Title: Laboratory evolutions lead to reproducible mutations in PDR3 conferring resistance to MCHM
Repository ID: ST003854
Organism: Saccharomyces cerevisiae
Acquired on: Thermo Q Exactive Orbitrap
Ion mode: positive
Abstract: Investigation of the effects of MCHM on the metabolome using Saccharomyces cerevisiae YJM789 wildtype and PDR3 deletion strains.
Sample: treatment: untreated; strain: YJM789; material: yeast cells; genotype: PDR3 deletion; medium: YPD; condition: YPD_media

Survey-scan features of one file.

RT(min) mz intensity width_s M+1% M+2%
2.83 158.603 3.4e5 6 - -
2.83 664.117 3.0e5 7 - -
2.83 89.108 3.0e5 3 - -
2.83 237.127 2.8e5 8 - -
2.85 329.182 1.9e6 4 34 -
2.85 416.226 1.7e6 4 - -
2.85 142.098 1.4e6 4 - -
2.85 394.693 1.0e6 4 52 -
2.85 352.665 8.3e5 4 - -
2.85 194.601 8.1e5 4 - -
2.85 393.212 7.5e5 3 - -
2.85 359.172 6.5e5 3 - -
2.85 214.130 5.3e5 6 - -
2.85 228.596 5.2e5 6 - -
2.85 266.130 4.6e5 5 - -
2.85 295.631 4.0e5 3 - -
2.85 230.612 4.0e5 6 - -
2.85 148.089 3.6e5 5 - -
2.85 341.157 3.1e5 4 - -
2.85 217.105 2.8e5 20 - -
2.85 187.072 2.7e5 4 - -
2.86 356.691 1.8e6 4 36 -
2.86 131.579 1.5e6 4 - -
2.86 158.087 1.1e6 4 - -
2.86 549.776 1.0e6 4 61 -
2.86 171.082 1.0e6 5 - -
2.86 209.606 9.9e5 5 - -
2.86 187.606 9.5e5 4 - -
2.86 253.117 8.0e5 5 - -
2.86 294.168 7.7e5 4 - -
2.86 387.691 7.6e5 4 34 -
2.86 718.345 6.4e5 4 66 -
2.86 186.124 6.3e5 4 - -
2.86 275.125 4.9e5 6 - -
2.86 231.122 4.8e5 6 - -
2.86 586.270 4.5e5 5 - -
2.86 90.008 3.9e5 6 - -
2.86 166.600 3.8e5 8 - -
2.86 363.693 3.2e5 5 - -
2.86 196.101 3.1e5 5 - -
2.86 405.211 3.0e5 4 - -
2.86 138.568 2.4e5 3 - -
2.87 160.085 2.1e6 4 - -
2.87 138.066 2.0e6 6 - -
2.87 248.137 1.8e6 3 - -
2.87 129.103 1.5e6 8 - -
2.87 305.182 1.4e6 4 - -
2.87 262.151 1.3e6 5 - -
2.87 439.728 1.3e6 5 48 -
2.87 521.763 1.2e6 3 39 -
2.87 110.016 9.1e5 6 - -
2.87 145.085 8.7e5 6 - -
2.87 289.162 8.1e5 6 - -
2.87 189.106 7.8e5 5 - -
2.87 629.801 7.7e5 4 70 -
2.87 260.112 6.6e5 5 - -
2.87 202.599 6.3e5 6 - -
2.87 319.162 5.8e5 3 - -
2.87 134.086 5.1e5 4 - -
2.87 260.124 5.1e5 2 - -
2.87 246.109 4.4e5 6 - -
2.87 393.194 3.9e5 4 - -
2.87 274.128 3.9e5 3 - -
2.87 194.614 3.9e5 5 - -
2.87 217.616 3.5e5 8 - -
2.87 258.145 3.0e5 7 - -
2.87 122.574 2.2e5 5 - -
2.89 314.656 2.4e6 4 27 -
2.89 271.651 2.0e6 4 - -
2.89 301.649 1.7e6 4 25 -
2.89 343.677 1.5e6 5 33 -
2.89 416.196 9.8e5 4 39 -
2.89 266.161 9.7e5 4 - -
2.89 473.716 9.3e5 5 41 -
2.89 195.603 7.4e5 10 - -
2.89 175.108 5.4e5 6 - -
2.89 118.078 5.1e5 3 - -
2.90 409.188 2.3e6 5 41 -
2.90 426.720 2.1e6 5 43 -
2.90 90.508 2.1e6 6 - -
2.90 261.156 1.9e6 6 - -
2.90 351.675 1.8e6 5 29 -
2.90 262.123 1.4e6 3 - -
2.90 532.268 1.3e6 5 49 -
2.90 524.763 1.2e6 4 54 -
2.90 473.218 5.4e5 5 - -
2.90 188.595 4.6e5 11 - -
2.90 448.215 4.6e5 4 - -
2.90 160.090 4.3e5 4 - -
2.90 110.037 4.1e5 6 - -
2.90 450.713 3.2e5 6 - -
2.90 230.132 2.8e5 5 - -
2.91 90.009 1.8e6 22 - -
2.91 498.742 1.6e6 4 49 -
2.91 396.412 9.5e5 3 - -
2.91 527.880 9.3e5 4 72 -
2.91 419.215 8.7e5 3 32 -
2.91 123.056 8.3e5 22 - -
2.91 434.200 8.3e5 4 - -
2.91 340.472 7.7e5 3 - -
